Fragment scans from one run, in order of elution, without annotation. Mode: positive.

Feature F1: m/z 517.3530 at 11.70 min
# MAJOR (above 15% of base peak)
142.162 / 151.042 / 204.029 / 211.114 / 220.193 / 261.081 / 289.023 / 295.163 / 296.167 / 355.282 / 361.232 / 378.445 / 425.326 / 474.394 / 476.286 / 477.065 / 477.299 / 500.288
# MINOR (below 15%)
117.029 / 251.165 / 401.178 / 434.446 / 508.971

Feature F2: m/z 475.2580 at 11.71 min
# MAJOR (above 15% of base peak)
211.111 / 211.121 / 237.140 / 251.145 / 295.170 / 322.730
# MINOR (below 15%)
167.972 / 177.122 / 209.088 / 212.116 / 214.840 / 249.064 / 251.131 / 263.025 / 275.042 / 290.176 / 296.169 / 297.042 / 301.140 / 303.233 / 306.171 / 346.302 / 415.319 / 430.288 / 434.231 / 434.303 / 435.237 / 435.265 / 435.281 / 440.347 / 447.272 / 460.252 / 468.869

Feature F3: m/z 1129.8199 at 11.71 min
# MAJOR (above 15% of base peak)
363.815 / 433.304 / 484.190 / 616.315 / 648.507 / 688.067 / 716.740 / 724.491 / 800.402 / 841.583 / 864.503 / 914.971 / 933.513 / 982.851 / 1043.932 / 1061.183 / 1062.220 / 1093.857 / 1098.351 / 1111.644 / 1112.657

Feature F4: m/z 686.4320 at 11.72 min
# MAJOR (above 15% of base peak)
89.065 / 175.134 / 177.126 / 206.146 / 235.128 / 317.206 / 317.911 / 318.977 / 339.317 / 417.080 / 420.458 / 427.199 / 447.018 / 484.123 / 506.298 / 575.780 / 604.953 / 617.370 / 623.015 / 636.395 / 647.251 / 669.384

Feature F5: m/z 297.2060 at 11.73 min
# MAJOR (above 15% of base peak)
69.070 / 81.072 / 81.078 / 89.024 / 93.067 / 95.052 / 109.109 / 116.108 / 132.047 / 143.085 / 171.109 / 171.117 / 179.078 / 181.032 / 184.117 / 184.216 / 185.111 / 186.134 / 199.131 / 209.100 / 210.211 / 212.128 / 213.071 / 240.077 / 241.097 / 250.123 / 252.096 / 254.156 / 254.181 / 256.221 / 256.267 / 257.273 / 265.015 / 269.189 / 269.198 / 283.145

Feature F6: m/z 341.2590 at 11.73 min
# MAJOR (above 15% of base peak)
111.122 / 193.027 / 229.145 / 267.125 / 301.072 / 333.158 / 341.260
# MINOR (below 15%)
76.077 / 95.085 / 96.087 / 97.096 / 109.100 / 123.118 / 157.182 / 161.103 / 169.087 / 170.104 / 172.113 / 183.107 / 187.048 / 197.094 / 200.092 / 214.112 / 215.140 / 217.149 / 224.072 / 239.086 / 243.197 / 259.148 / 260.193 / 280.310 / 291.312 / 298.237 / 300.194 / 324.230 / 334.912

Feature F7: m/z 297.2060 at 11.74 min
# MAJOR (above 15% of base peak)
67.053 / 69.069 / 77.041 / 95.046 / 99.049 / 111.079 / 123.113 / 132.066 / 143.089 / 151.003 / 157.096 / 170.100 / 171.104 / 172.113 / 185.120 / 187.068 / 191.095 / 199.109 / 211.112 / 211.123 / 212.141 / 213.059 / 226.008 / 227.074 / 227.189 / 228.085 / 238.249 / 240.085 / 240.176 / 242.100 / 242.206 / 255.094 / 256.267 / 269.123 / 281.120 / 297.205

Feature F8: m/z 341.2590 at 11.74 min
# MAJOR (above 15% of base peak)
82.944 / 91.017 / 109.062 / 124.120 / 135.112 / 137.144 / 139.015 / 157.069 / 159.112 / 167.074 / 171.120 / 175.075 / 189.125 / 194.087 / 203.146 / 214.127 / 215.148 / 217.134 / 230.144 / 244.178 / 250.165 / 255.182 / 267.114 / 270.199 / 297.221 / 301.075

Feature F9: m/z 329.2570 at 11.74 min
# MAJOR (above 15% of base peak)
71.084 / 73.012 / 83.082 / 97.106 / 133.066 / 137.128 / 139.035 / 141.039 / 146.099 / 148.119 / 161.076 / 162.131 / 165.110 / 172.031 / 172.038 / 179.175 / 189.134 / 190.128 / 201.163 / 204.150 / 209.147 / 213.159 / 217.125 / 224.146 / 229.101 / 248.132 / 253.139 / 259.152 / 265.163 / 274.163 / 289.143 / 289.150 / 301.209 / 312.253 / 313.230

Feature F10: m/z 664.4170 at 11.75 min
# MAJOR (above 15% of base peak)
115.077 / 288.842 / 295.222 / 309.296 / 369.309 / 395.165 / 396.294 / 436.872 / 448.462 / 467.226 / 488.110 / 500.053 / 549.412 / 550.383 / 582.962 / 603.419 / 605.296 / 620.383 / 624.030 / 624.353 / 637.490 / 657.284

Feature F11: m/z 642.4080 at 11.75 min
# MAJOR (above 15% of base peak)
642.410
# MINOR (below 15%)
87.045 / 117.095 / 169.204 / 174.129 / 211.109 / 288.164 / 290.137 / 415.263 / 416.237 / 497.460 / 499.394 / 542.360 / 543.283 / 545.064 / 601.308 / 601.334 / 625.019

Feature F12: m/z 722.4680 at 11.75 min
# MAJOR (above 15% of base peak)
722.476
# MINOR (below 15%)
147.079 / 181.079 / 285.196 / 294.226 / 308.324 / 359.168 / 382.804 / 431.429 / 439.255 / 441.301 / 514.111 / 573.471 / 578.967 / 590.336 / 605.440 / 613.684 / 621.959 / 623.046 / 638.129 / 641.205 / 660.860 / 679.389 / 679.935 / 680.609 / 681.397 / 696.328 / 705.001 / 709.693

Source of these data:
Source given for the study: cover crops
Preparation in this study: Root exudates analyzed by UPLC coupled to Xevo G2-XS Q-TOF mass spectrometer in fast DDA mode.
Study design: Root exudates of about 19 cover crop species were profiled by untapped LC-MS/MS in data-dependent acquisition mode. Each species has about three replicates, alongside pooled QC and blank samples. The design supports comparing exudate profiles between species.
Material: root exudate
Study: CoverCrop RootExudates LCMS/MS DDA
Tags: cover crops
